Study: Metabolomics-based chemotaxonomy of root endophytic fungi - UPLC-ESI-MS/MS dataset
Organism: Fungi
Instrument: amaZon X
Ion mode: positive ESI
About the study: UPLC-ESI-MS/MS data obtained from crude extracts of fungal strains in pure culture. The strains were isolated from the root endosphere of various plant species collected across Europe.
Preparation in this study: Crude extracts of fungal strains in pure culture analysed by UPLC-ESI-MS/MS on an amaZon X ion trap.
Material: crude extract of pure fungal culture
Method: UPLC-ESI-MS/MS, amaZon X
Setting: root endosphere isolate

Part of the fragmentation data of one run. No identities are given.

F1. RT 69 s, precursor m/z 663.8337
strong (>30%): 551.1815 552.2041 607.2993 608.2651
medium (5-30%): 333.9888 353.9906 495.1636 496.1662 607.8074 623.1274
weak (<5%): 611.0530 648.3655

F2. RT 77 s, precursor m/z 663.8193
strong (>30%): 495.0948 551.1950 552.2233 607.2625
medium (5-30%): 451.8966 452.8043 454.7717 492.3966 495.9739 520.8970 551.6660 608.0842 608.3275
weak (<5%): 382.8029 584.9306

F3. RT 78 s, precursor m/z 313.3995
strong (>30%): 108.9804 117.0841 153.1786 195.0227 222.1469 227.0844 239.7405 257.2092 295.3343
medium (5-30%): 186.8018 239.0840

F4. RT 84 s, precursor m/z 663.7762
strong (>30%): 495.1595 551.2582 552.2531 607.3076
medium (5-30%): 496.1880 522.9913 551.7222 566.3981 590.2717 608.2106 608.5365 626.9077 644.6246
weak (<5%): 552.8655 618.3342

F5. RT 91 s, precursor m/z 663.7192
strong (>30%): 551.1831 552.2390 607.2808 608.3251
medium (5-30%): 439.0218 473.4929 495.0267 496.1094 496.2596 500.9993 586.9282 603.6276 606.3973 608.7769 636.7719 644.7151
weak (<5%): 447.2715 552.7737 619.3340 625.2412

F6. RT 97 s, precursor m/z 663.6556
strong (>30%): 495.2234 551.2264 607.2999 608.3954
medium (5-30%): 332.0852 496.0698 496.2877 526.7109 552.0590 552.2855
weak (<5%): 333.8897 504.0229 551.5771

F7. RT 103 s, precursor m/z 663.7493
strong (>30%): 495.1616 551.2072 552.2654 607.2844 608.3688
medium (5-30%): 331.9281 496.2728 607.3976 617.1581
weak (<5%): 418.9670 607.8047 628.3683

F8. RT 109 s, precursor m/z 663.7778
strong (>30%): 551.1800 607.2569
medium (5-30%): 255.0218 359.9280 472.1157 495.0868 496.0733 508.0867 552.2262 600.1158 608.3382 608.5695 628.0536
weak (<5%): 307.8345 381.9594 461.1602 490.0257 518.8349 519.0270 522.4284 601.1161 646.2723

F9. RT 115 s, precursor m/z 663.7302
strong (>30%): 495.1026 551.1796 552.3113 607.2731 608.4327
medium (5-30%): 331.8663 332.0565 459.8452 496.0873 551.7416 553.3669 599.0330 607.4376 607.6953 624.1472
weak (<5%): 210.9596 315.9763 438.9907 549.0536 617.9681 645.7718

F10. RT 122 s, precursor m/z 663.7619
strong (>30%): 495.2080 551.1959 552.1995 607.2908
medium (5-30%): 287.0530 452.9237 494.9229 496.1974 527.1157 552.5571 589.0410 608.2415 608.4213 623.7095 645.8347
weak (<5%): 620.6477

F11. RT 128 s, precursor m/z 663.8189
strong (>30%): 551.1735 552.1730 607.3282 608.3139
medium (5-30%): 334.0391 495.0221 495.3086 496.1589 550.6700 551.3241 552.7728 589.3657 615.7406
weak (<5%): 610.9309 616.9990 644.0729

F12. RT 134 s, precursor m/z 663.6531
strong (>30%): 495.0622 496.1324 551.2576 607.2625 608.3271
medium (5-30%): 517.7402 552.2319 553.0219 560.3344 571.0216 600.1790 601.0530 604.0856 608.3813 626.4281 644.9013
weak (<5%): 409.4331 437.9611 477.6780 529.9908 549.9910 599.7717

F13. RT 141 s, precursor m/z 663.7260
strong (>30%): 496.2092 551.1948 552.2950 607.3387 608.3346
medium (5-30%): 330.8951 332.2094 333.9111 335.0217 336.1157 495.0637 510.8028 549.2097 552.0108 552.7733 555.0845 565.9589 584.6797 606.7968 606.9406 625.1783 625.9622

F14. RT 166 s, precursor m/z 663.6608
strong (>30%): 551.2322 607.3124
medium (5-30%): 239.1577 273.0219 494.9979 495.1769 496.0334 552.1744 552.4297 575.3971 596.0220 604.1930 607.4920 607.9301 608.3085 627.9283 628.2507 641.4637 645.8967 654.4176
weak (<5%): 381.1152 587.6467

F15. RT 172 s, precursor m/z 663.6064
strong (>30%): 496.1037 551.2202 552.2865 607.2952
medium (5-30%): 335.0218 399.8031 438.9904 450.9592 495.0597 495.2266 541.7717 551.5931 553.7411 574.9924 586.8973 606.7094 607.5494 607.9319 608.2648
weak (<5%): 444.8342 598.2409 644.0845

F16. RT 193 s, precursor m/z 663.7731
strong (>30%): 495.1819 551.2510 607.3281
medium (5-30%): 252.9286 452.0549 496.2693 546.7719 549.1520 550.3967 550.8038 552.2018 562.0845 606.2571 606.7728 608.3398 608.6340 625.2408 636.1841 647.3027 652.4664
weak (<5%): 278.1182 527.1469

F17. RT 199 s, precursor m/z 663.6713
strong (>30%): 495.1759 551.2299 607.3380 608.3708
medium (5-30%): 208.9908 335.9906 363.8653 423.7718 447.1240 452.0272 477.8658 510.8966 551.8101 552.1389 552.4424 566.9281 600.7404 607.6343 628.4594 634.1780 634.7693 645.0945

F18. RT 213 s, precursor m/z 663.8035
strong (>30%): 551.2314 552.2231 607.4005
medium (5-30%): 337.1631 443.9279 447.0100 447.7736 495.1986 496.1168 521.1788 546.2733 551.5294 556.3687 589.8972 607.0437 608.2410 616.1519 627.0506 638.2100 645.0844 645.9631 649.9031

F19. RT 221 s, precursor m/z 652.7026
strong (>30%): 244.0091 440.0486
medium (5-30%): 226.9638 409.1276 410.0851 441.0370
weak (<5%): 244.9850 296.1063 408.8385

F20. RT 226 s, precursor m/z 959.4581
strong (>30%): 489.0659 491.0926
medium (5-30%): 490.2155 492.0893 507.0997
weak (<5%): 472.9302

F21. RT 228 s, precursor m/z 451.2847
strong (>30%): 415.0436 433.0260
medium (5-30%): 199.0217 217.0880 225.9911 233.9592 257.0357 268.9357 272.8005 288.0843 290.9873 293.0578 305.1085 322.9965 351.0569 386.9608 397.0858 403.1070 430.9005 431.1209 432.0402 433.9373

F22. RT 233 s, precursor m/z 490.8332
strong (>30%): 401.0286 419.0178 441.0348 471.0781 473.0355
medium (5-30%): 331.8757 375.0041 384.9674 402.0623 402.9849 404.0419 419.9709 430.9294 442.0238 445.0045 447.1159 472.1071 474.0823
weak (<5%): 244.8968 373.1380 382.9521 400.0844

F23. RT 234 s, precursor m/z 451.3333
strong (>30%): 433.0298
medium (5-30%): 141.1467 198.9478 249.0483 253.0411 265.1867 267.1781 299.0872 311.1113 343.0493 344.9128 362.9964 383.0530 384.9159 388.9528 402.9870 413.1383 415.0037 430.9857 431.8842 434.0099 435.0356

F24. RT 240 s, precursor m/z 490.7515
strong (>30%): 418.9564 441.0562 447.0071 471.0039 473.0732
medium (5-30%): 196.9885 303.0167 328.9822 391.0535 394.0530 401.9904 402.9562 419.9983 430.9046 431.3005 444.9923 448.1470 455.0260 461.0218 464.4711 472.0842 473.8983

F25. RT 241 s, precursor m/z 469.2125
strong (>30%): 173.0844 198.0531 271.9291 302.8415 308.0843 322.8969 360.9408 397.0460 404.8064 415.0016 416.1006 430.9494 432.9328 449.0986 451.0298
medium (5-30%): 195.8968 243.9595 259.0843 343.0192 353.0530 388.9879 418.9905

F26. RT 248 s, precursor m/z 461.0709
strong (>30%): 209.8967 235.0842 348.1039 397.9600 398.8659 401.9590 410.9504 431.8345 441.0346 443.0216
medium (5-30%): 149.1779 254.9279 325.0482 329.0870 344.9591 346.8691 369.0212 385.1779 415.7078 417.0839 432.8963 442.3029

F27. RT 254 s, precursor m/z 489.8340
strong (>30%): 374.9878 429.0074
medium (5-30%): 376.0406 429.9732 430.9814 441.9696 471.0738 472.0403 473.0703

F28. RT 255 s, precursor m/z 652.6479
strong (>30%): 591.2616 635.2888
medium (5-30%): 309.1027 345.1797 352.9876 371.0843 402.0214 413.2723 439.9360 441.1153 441.9084 503.5551 519.0844 574.0529 574.5886 615.1130 616.0843 616.3079 633.0536 634.1783 634.9860 636.2147

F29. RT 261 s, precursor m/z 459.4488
strong (>30%): 411.0822 412.1208
medium (5-30%): 231.0842 287.0223 316.8964 373.0219 386.8853 389.0222 399.0864 432.5229 439.0218 441.0023 441.9598 443.0530
weak (<5%): 243.0539 416.0533

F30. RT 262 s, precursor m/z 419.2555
strong (>30%): 365.0593 371.0556 383.0829 389.0934 401.0816
medium (5-30%): 199.0305 253.0301 255.0342 272.9735 329.1371 341.0082 347.0969 353.1037 353.9991 366.1021 372.0908 384.0814 388.2129 390.0232 399.0466 400.0151 402.1450

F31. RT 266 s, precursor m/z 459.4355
strong (>30%): 275.0294 316.8658 409.0225 409.2092 411.1739 412.0254 423.8779 441.1382
medium (5-30%): 227.0347 258.9454 275.9825 277.0441 278.9906 370.9915 387.1156 390.1781 394.9281 427.1337 439.0802 440.0444 440.8341 442.0798

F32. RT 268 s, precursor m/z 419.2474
strong (>30%): 365.0579 371.1371 383.0728 389.0715 401.0442 402.0350
medium (5-30%): 174.9958 202.9780 223.0205 227.0702 243.0002 270.9358 273.0038 286.9915 305.0255 311.0882 347.0324 366.1783 372.0574 384.0414 388.7998 399.1126

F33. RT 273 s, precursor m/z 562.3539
strong (>30%): 226.9905 278.9702 311.3418 360.1782 380.0547 381.0577 496.1034 496.8051 515.0598 524.2186 526.0799 537.9282 542.1479 543.9719 544.1616
medium (5-30%): 250.8261 293.9005 328.1159 346.8867 413.9182 471.2746 476.0844

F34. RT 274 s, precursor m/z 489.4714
strong (>30%): 374.9243 451.9048 452.9473 469.9868 471.0262
medium (5-30%): 194.9103 303.9288 346.9282 376.0075 378.9630 418.9652 427.1158 440.0378 440.9380 441.9592 443.1061 445.2371 458.0253 459.1356 468.8227 472.0694 473.0525

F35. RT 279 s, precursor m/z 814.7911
strong (>30%): 345.0178 362.0301 363.0572 380.0796 391.0112 445.1118 457.1363 473.0532 475.1738 559.0115 570.2261 588.2645 701.4461 796.4472 797.5197 798.6812
medium (5-30%): 447.0195 766.1782 766.9253 795.0668 796.6451 797.2401

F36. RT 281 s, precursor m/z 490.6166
strong (>30%): 429.0300
medium (5-30%): 429.9933 442.9385 447.0398 471.1263 473.0648

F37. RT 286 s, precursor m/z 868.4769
strong (>30%): 720.4657 722.4596 850.5278 851.5311 866.5222
medium (5-30%): 412.1925 413.2176 414.1758 721.4765 723.4625 850.8141
weak (<5%): 724.4225 847.3805

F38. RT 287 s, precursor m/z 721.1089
strong (>30%): 412.1336 574.2802 576.2657 704.4424
medium (5-30%): 384.8660 396.1434 413.1417 414.1592 463.8928 464.1584 465.1129 476.1323 481.0788 526.9934 559.8967 575.3102 577.2632 637.1486 683.1398 701.3442 702.1791 703.1821

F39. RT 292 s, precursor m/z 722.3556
strong (>30%): 414.1267 576.2919 577.3529
medium (5-30%): 412.1710 415.2265 425.8963 443.0074 443.9343 574.2910 575.3148 578.3313 674.0856 674.3033 704.4065 705.4127 720.4166
weak (<5%): 602.1528 672.1547 692.2713

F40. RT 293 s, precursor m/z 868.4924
strong (>30%): 722.4327 723.4175
medium (5-30%): 414.1624 415.1966 459.0803 576.2961 724.3814 850.5441 866.5395
weak (<5%): 720.4786 721.4728

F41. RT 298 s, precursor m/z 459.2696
strong (>30%): 411.0647 439.0608 441.0980
medium (5-30%): 274.0107 274.9910 277.0143 291.9009 295.0532 303.0532 311.1470 315.9596 335.1415 346.0220 358.8985 370.9307 387.9596 401.0529 411.9663 417.1711 421.9838 423.8658 426.9689

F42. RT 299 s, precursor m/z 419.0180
strong (>30%): 347.0374 383.0237 401.0801
medium (5-30%): 157.0511 174.9731 202.9575 211.0285 228.9503 241.0026 255.0052 257.0944 264.9939 293.0602 311.0547 329.0215 348.0644 365.0527 371.1147 389.0623 390.1019 399.1328 402.0441

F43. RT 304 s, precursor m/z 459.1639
strong (>30%): 409.0418
medium (5-30%): 192.8341 208.9733 244.1446 244.8656 272.8780 283.0532 300.9614 313.2407 329.8344 335.0853 338.0853 369.0219 394.9390 410.0120 410.2035 410.9932 423.1273 439.0262 439.9946 441.0643 441.8659

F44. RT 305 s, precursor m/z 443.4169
strong (>30%): 425.0686
medium (5-30%): 194.9595 204.9591 384.9884 407.9982 423.8717 426.0360
weak (<5%): 380.0835 422.9593

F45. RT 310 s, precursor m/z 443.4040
strong (>30%): 425.0765 426.0162
medium (5-30%): 168.9907 181.8345 201.0248 243.9905 263.0130 285.1133 311.0221 314.9280 333.0956 348.1156 356.9722 357.2102 359.9824 377.9596 379.2222 384.9596 385.1146 398.1180 410.7159 413.0218

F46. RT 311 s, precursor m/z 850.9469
strong (>30%): 704.4095 705.4518 706.4267
medium (5-30%): 364.1859 380.1857 396.1643 397.1809 398.1968 413.0461 459.1794 704.6027 814.1979
weak (<5%): 378.2122 379.1249 413.9857 558.2687 831.4762

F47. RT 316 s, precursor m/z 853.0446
strong (>30%): 706.4638 707.4108
medium (5-30%): 398.1543 399.1501 708.4377

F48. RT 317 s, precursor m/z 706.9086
strong (>30%): 398.1629 560.3152 561.2714
medium (5-30%): 399.1813
weak (<5%): 562.2714

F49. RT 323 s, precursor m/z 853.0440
strong (>30%): 706.4464 707.4374
medium (5-30%): 398.2029 399.2419 708.4256

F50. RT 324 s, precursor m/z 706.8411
strong (>30%): 398.1559 560.3317 561.3030
medium (5-30%): 399.1922 562.2758 704.4019
weak (<5%): 380.1204

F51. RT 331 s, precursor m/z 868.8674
strong (>30%): 706.4446 707.4106 722.4282 723.4145
medium (5-30%): 380.1263 398.1512 399.1378 429.0716 459.0705 460.1235 560.3489 708.4745 724.4223 848.4020 849.3903 850.3967 866.4727
weak (<5%): 432.0013

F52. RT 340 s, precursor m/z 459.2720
strong (>30%): 371.0740 411.0556 441.0692
medium (5-30%): 353.1049 372.0691 412.1073 423.0419 429.0574 442.0942
weak (<5%): 343.0092 355.1061

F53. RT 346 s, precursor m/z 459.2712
strong (>30%): 441.0476
medium (5-30%): 371.0495 388.9863 399.0349 439.0479 442.0721
weak (<5%): 411.0310

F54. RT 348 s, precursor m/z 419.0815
strong (>30%): 383.0728 401.0596
medium (5-30%): 225.0923 239.0814 241.0621 243.0599 255.0956 257.0460 261.0483 267.0806 269.0693 287.1069 295.0540 313.0750 331.0297 347.1370 365.0721 371.1111 381.0813 399.0814 400.0906 402.0806

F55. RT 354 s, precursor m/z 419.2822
strong (>30%): 383.0928 401.0836
medium (5-30%): 225.1048 243.0374 255.0701 257.0509 267.0518 269.0295 331.0453 355.0786 365.1049 371.0863 384.0954 389.1278 399.0536 402.0956
weak (<5%): 141.0489 223.0976 239.0081 285.0318 353.9631

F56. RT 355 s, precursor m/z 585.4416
strong (>30%): 525.1959
medium (5-30%): 353.0261 523.1781 526.1660
weak (<5%): 355.0154

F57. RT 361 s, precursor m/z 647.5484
strong (>30%): 603.2998 604.2973 629.3039
medium (5-30%): 557.2975 558.2979 575.3191 585.2601 586.3080 601.3672 602.3134 611.2760 612.2856 619.3188 630.3043
weak (<5%): 500.2863 506.1938 583.3510 620.3493

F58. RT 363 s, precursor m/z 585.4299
strong (>30%): 525.1815
medium (5-30%): 353.0566 354.0803 523.2188 526.1526
weak (<5%): 527.0243

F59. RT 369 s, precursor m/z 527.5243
strong (>30%): 354.9785 457.0317 509.2165
medium (5-30%): 272.9741 336.9968 353.0346 356.0514 367.0497 439.0262 458.0765 459.1300 491.1767 510.1619
weak (<5%): 511.1832

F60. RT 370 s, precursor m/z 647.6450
strong (>30%): 603.2830 604.2681 629.3041
medium (5-30%): 500.2367 557.2684 558.2793 575.2709 585.2629 586.2593 601.3324 602.3404 605.2410 611.3296 619.2925 620.3567 630.3069 631.2932
weak (<5%): 387.1584 506.2051

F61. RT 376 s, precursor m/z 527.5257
strong (>30%): 354.9788 457.0435 509.1963
medium (5-30%): 211.0432 272.9870 337.0084 349.0344 353.0297 355.9719 367.0042 439.0381 443.0588 458.0471 459.1086 479.0334 510.1819
weak (<5%): 439.9157 491.0941 511.1681

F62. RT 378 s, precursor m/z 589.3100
strong (>30%): 322.0343 393.0268 508.9144 510.8889 540.9706
medium (5-30%): 181.0951 209.0126 323.0609 380.9948 394.0258 509.9189 511.9196 525.0068 526.9269 527.9300 536.8737 537.8691 542.0128 542.9884 554.9092 568.9343 570.9880

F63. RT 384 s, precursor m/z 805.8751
strong (>30%): 385.0541 401.0985 403.0953 769.5097 787.4885 788.5518
medium (5-30%): 235.0226 255.0524 259.0023 261.1123 271.0871 347.0562 351.9349 354.9844 367.0740 383.0829 386.0320 419.0462 653.4744 733.4875 751.4970 786.6068
